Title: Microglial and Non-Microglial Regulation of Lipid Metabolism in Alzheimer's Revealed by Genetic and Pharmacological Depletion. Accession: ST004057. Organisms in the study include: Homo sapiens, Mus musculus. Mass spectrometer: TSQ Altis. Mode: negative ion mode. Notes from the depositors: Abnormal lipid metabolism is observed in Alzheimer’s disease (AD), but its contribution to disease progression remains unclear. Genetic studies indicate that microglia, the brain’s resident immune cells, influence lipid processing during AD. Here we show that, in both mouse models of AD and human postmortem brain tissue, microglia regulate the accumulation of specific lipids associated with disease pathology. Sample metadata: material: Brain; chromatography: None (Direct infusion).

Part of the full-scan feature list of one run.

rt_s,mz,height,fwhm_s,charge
2,764.3,3.2e4,6,-
2,783.0,1.9e4,10,-
3,938.4,3.0e4,5,-
3,773.8,2.8e4,6,-
3,804.9,2.7e4,6,-
3,643.1,9.6e3,3,-
4,841.0,4.4e4,7,-
4,984.6,1.8e4,5,-
5,619.5,2.2e4,4,-
5,777.6,1.8e4,5,-
6,672.5,2.7e4,6,-
6,812.0,2.7e4,6,-
6,947.7,2.3e4,4,-
6,802.7,2.3e4,6,-
7,822.9,3.8e4,3,-
7,682.4,3.0e4,6,-
7,650.0,2.9e4,6,-
7,962.0,2.4e4,7,-
7,954.9,2.1e4,3,-
8,714.8,3.2e4,4,-
8,956.4,2.2e4,6,-
8,948.9,1.9e4,6,-
8,915.4,1.4e4,6,-
9,763.1,4.1e4,3,-
9,660.7,3.9e4,9,-
9,618.4,2.8e4,6,-
9,864.2,2.8e4,8,-
10,788.0,5.0e4,6,-
10,670.5,3.7e4,10,-
10,964.8,2.5e4,5,-
10,931.3,2.4e4,10,-
10,655.3,7.4e4,4,-
10,652.1,5.7e4,7,-
10,696.1,5.6e4,30,-
10,933.1,4.9e4,6,-
10,697.9,4.8e4,9,-
10,616.6,4.8e4,8,-
10,642.0,4.7e4,6,-
10,645.8,4.5e4,5,-
10,915.1,4.4e4,5,-
